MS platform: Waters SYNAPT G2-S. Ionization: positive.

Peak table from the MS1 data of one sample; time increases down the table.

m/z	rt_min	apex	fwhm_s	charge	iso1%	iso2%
439.193	21.47	1.2e3	91	-	-	-
689.196	21.47	9.2e2	73	-	-	-
603.532	21.47	7.9e2	66	-	-	-
827.658	21.47	6.0e2	32	-	-	-
136.062	21.47	4.7e2	83	-	-	-
358.067	21.47	3.9e2	25	-	-	-
234.185	21.47	3.7e2	25	-	-	-
811.521	21.47	3.4e2	41	-	-	-
752.244	21.55	9.9e2	37	-	-	-
801.625	21.55	7.9e2	90	-	-	-
761.603	21.55	7.4e2	58	-	-	-
556.439	21.55	7.0e2	120	-	-	-
830.674	21.55	6.3e2	37	-	-	-
811.596	21.55	5.6e2	46	-	-	-
796.737	21.55	5.3e2	98	-	-	-
732.547	21.55	5.0e2	42	-	-	-
607.394	21.55	4.9e2	86	-	-	-
388.255	21.55	4.0e2	29	-	-	-
740.464	21.61	5.7e2	41	-	-	-
805.416	21.61	5.6e2	95	-	-	-
649.418	21.61	4.6e2	58	-	-	-
250.189	21.61	4.5e2	41	-	-	-
311.269	21.61	3.2e2	66	-	-	-
459.279	21.67	6.5e2	95	-	-	-
844.668	21.67	6.3e2	32	-	-	-
746.552	21.67	6.2e2	70	-	-	-
748.544	21.67	5.7e2	82	-	-	-
753.473	21.67	5.5e2	112	-	-	-
380.292	21.67	5.3e2	16	-	-	-
175.143	21.67	5.2e2	37	-	-	-
262.178	21.67	5.0e2	58	-	-	-
407.337	21.67	4.9e2	73	-	-	-
575.494	21.67	4.4e2	41	-	-	-
459.481	21.75	1.2e3	32	-	-	-
750.549	21.75	8.2e2	41	-	-	-
745.542	21.75	6.9e2	74	-	-	-
324.201	21.75	5.6e2	34	-	-	-
410.279	21.75	4.3e2	41	-	-	-
701.406	21.81	1.6e3	66	-	-	-
327.378	21.81	8.3e2	32	-	-	-
822.750	21.81	6.3e2	46	-	-	-
520.335	21.81	6.1e2	37	-	-	-
833.685	21.81	6.0e2	54	-	-	-
679.437	21.81	5.8e2	17	-	-	-
761.568	21.81	4.6e2	17	-	-	-
831.693	21.89	9.1e2	49	-	-	-
773.571	21.89	8.6e2	58	-	-	-
709.449	21.89	7.6e2	70	-	-	-
509.361	21.89	7.1e2	25	-	-	-
325.188	21.89	7.0e2	83	-	-	-
363.309	21.89	6.3e2	168	-	-	-
776.575	21.89	6.1e2	73	-	-	-
520.328	21.89	4.8e2	46	-	-	-
212.165	21.89	4.5e2	32	-	-	-
179.036	21.89	4.5e2	34	-	-	-
762.226	21.95	1.3e3	29	-	-	-
505.103	21.95	6.9e2	98	-	-	-
706.501	21.95	6.2e2	49	-	-	-
678.466	21.95	5.9e2	53	-	-	-
260.761	21.95	5.1e2	65	-	-	-
271.151	21.95	5.0e2	22	-	-	-
731.534	21.95	4.9e2	44	-	-	-
838.230	21.95	4.2e2	29	-	-	-
269.268	21.95	3.8e2	42	-	-	-
760.560	21.95	3.6e2	24	-	-	-
184.170	21.95	3.4e2	24	-	-	-
782.152	22.03	1.1e3	49	-	-	-
241.270	22.03	9.3e2	61	-	-	-
439.197	22.03	9.2e2	29	-	-	-
614.184	22.03	8.0e2	32	-	-	-
227.185	22.03	7.5e2	29	-	-	-
814.612	22.03	5.5e2	42	-	-	-
328.211	22.03	5.2e2	34	-	-	-
717.356	22.03	5.0e2	49	-	-	-
193.170	22.03	5.0e2	66	-	-	-
732.535	22.03	5.0e2	37	-	-	-
389.192	22.03	4.9e2	41	-	-	-
367.151	22.03	4.9e2	29	-	-	-
116.891	22.03	4.8e2	128	-	-	-
380.289	22.03	4.7e2	20	-	-	-
253.193	22.03	4.6e2	44	-	-	-
841.666	22.09	1.9e3	34	-	-	-
815.644	22.09	1.7e3	61	-	-	-
788.610	22.09	8.8e2	95	-	-	-
246.126	22.09	6.9e2	86	-	-	-
832.664	22.09	4.9e2	37	-	-	-
789.638	22.15	8.9e2	95	-	-	-
393.208	22.15	7.2e2	202	-	-	-
737.474	22.15	6.5e2	36	-	-	-
343.015	22.15	5.8e2	74	-	-	-
371.102	22.15	5.8e2	95	-	-	-
709.127	22.15	5.8e2	129	-	-	-
227.200	22.15	5.7e2	148	-	-	-
365.135	22.15	5.4e2	82	-	-	-
527.245	22.15	5.3e2	107	-	-	-
175.146	22.15	5.0e2	37	-	-	-
373.219	22.15	5.0e2	25	-	-	-
788.591	22.15	5.0e2	37	-	-	-
520.136	22.15	4.1e2	37	-	-	-
801.635	22.23	1.1e3	74	1	49	-
465.346	22.23	9.3e2	29	-	-	-
564.358	22.23	8.5e2	193	-	-	-
839.645	22.23	7.3e2	25	-	-	-
459.306	22.23	6.6e2	78	-	-	-
457.272	22.23	6.4e2	70	-	-	-
705.489	22.23	6.3e2	29	-	-	-
689.190	22.23	6.2e2	46	-	-	-
844.699	22.23	5.1e2	29	-	-	-
824.765	22.23	4.6e2	66	-	-	-
564.605	22.23	4.3e2	29	-	-	-
652.415	22.23	4.3e2	24	-	-	-
429.289	22.23	3.8e2	49	-	-	-
101.950	22.23	3.7e2	37	-	-	-
816.651	22.29	1.2e3	156	-	-	-
351.099	22.29	9.7e2	173	-	-	-
322.134	22.29	7.5e2	95	-	-	-
814.636	22.29	7.5e2	197	-	-	-
516.538	22.29	6.6e2	49	-	-	-
459.277	22.29	5.7e2	46	-	-	-
790.595	22.29	5.7e2	87	-	-	-
429.318	22.29	5.1e2	20	-	-	-
441.295	22.29	5.0e2	58	-	-	-
719.517	22.29	4.8e2	42	-	-	-
707.128	22.37	1.8e3	103	-	-	-
837.238	22.37	8.9e2	120	-	-	-
763.205	22.37	6.5e2	32	-	-	-
815.615	22.37	6.3e2	112	-	-	-
747.555	22.37	5.9e2	32	-	-	-
417.032	22.37	5.9e2	90	-	-	-
225.196	22.37	5.2e2	107	-	-	-
703.504	22.37	5.0e2	49	-	-	-
119.087	22.37	4.5e2	46	-	-	-
427.390	22.37	3.7e2	34	-	-	-
844.685	22.43	1.4e3	63	-	-	-
780.159	22.43	1.2e3	37	-	-	-
439.192	22.43	9.2e2	58	-	-	-
839.629	22.43	8.6e2	152	-	-	-
380.295	22.43	6.3e2	37	-	-	-
389.398	22.43	6.2e2	29	-	-	-
415.280	22.43	5.3e2	37	-	-	-
336.690	22.43	4.9e2	32	-	-	-
570.595	22.43	4.6e2	54	-	-	-
239.148	22.43	4.3e2	32	-	-	-
166.135	22.43	3.4e2	54	-	-	-
164.128	22.51	1.5e3	99	-	-	-
395.167	22.51	9.0e2	151	-	-	-
591.383	22.51	7.0e2	66	-	-	-
805.415	22.51	5.8e2	29	-	-	-
371.063	22.51	5.3e2	44	-	-	-
372.658	22.51	5.3e2	132	-	-	-
251.047	22.51	5.1e2	34	-	-	-
775.595	22.51	4.9e2	25	-	-	-
820.733	22.51	4.3e2	29	-	-	-
371.327	22.51	3.9e2	29	-	-	-
162.900	22.51	3.6e2	46	-	-	-
832.683	22.57	1.3e3	78	-	-	-
230.151	22.57	1.0e3	181	-	-	-
761.603	22.57	9.2e2	83	-	-	-
611.353	22.57	8.9e2	193	-	-	-
827.657	22.57	8.2e2	49	-	-	-
786.604	22.57	7.8e2	124	-	-	-
349.328	22.57	7.3e2	383	-	-	-
746.559	22.57	6.2e2	41	-	-	-
836.595	22.57	6.1e2	98	-	-	-
705.501	22.57	6.0e2	78	-	-	-
103.956	22.57	5.5e2	127	-	-	-
407.337	22.57	4.8e2	25	-	-	-
335.341	22.57	4.6e2	49	-	-	-
844.694	22.63	1.3e3	25	-	-	-
702.414	22.63	1.1e3	75	-	-	-
459.304	22.63	7.6e2	37	-	-	-
345.168	22.63	6.6e2	37	-	-	-
717.513	22.63	6.3e2	127	-	-	-
327.078	22.63	5.9e2	156	-	-	-
329.193	22.63	5.8e2	41	-	-	-
849.446	22.63	5.7e2	61	-	-	-
349.260	22.63	4.9e2	58	-	-	-
323.129	22.63	4.8e2	58	-	-	-
345.141	22.63	4.3e2	58	-	-	-
500.154	22.63	3.9e2	32	-	-	-
845.694	22.71	2.7e3	103	-	-	-
120.102	22.71	8.5e2	141	-	-	-
734.533	22.71	6.8e2	124	-	-	-
785.593	22.71	6.6e2	32	-	-	-
652.406	22.71	6.2e2	25	-	-	-
605.401	22.71	6.0e2	66	-	-	-
389.192	22.71	5.8e2	54	-	-	-
811.596	22.77	8.8e2	37	-	-	-
479.275	22.77	7.9e2	166	-	-	-
365.276	22.77	7.1e2	148	-	-	-
603.524	22.77	6.4e2	46	-	-	-
685.441	22.77	6.2e2	37	-	-	-
411.182	22.77	5.9e2	29	-	-	-
340.393	22.77	5.4e2	75	-	-	-
655.379	22.77	5.0e2	24	-	-	-
261.195	22.77	3.9e2	24	-	-	-
338.686	22.77	3.5e2	41	-	-	-
815.647	22.85	2.0e3	58	-	-	-
415.252	22.85	7.6e2	100	-	-	-
523.470	22.85	6.3e2	207	-	-	-
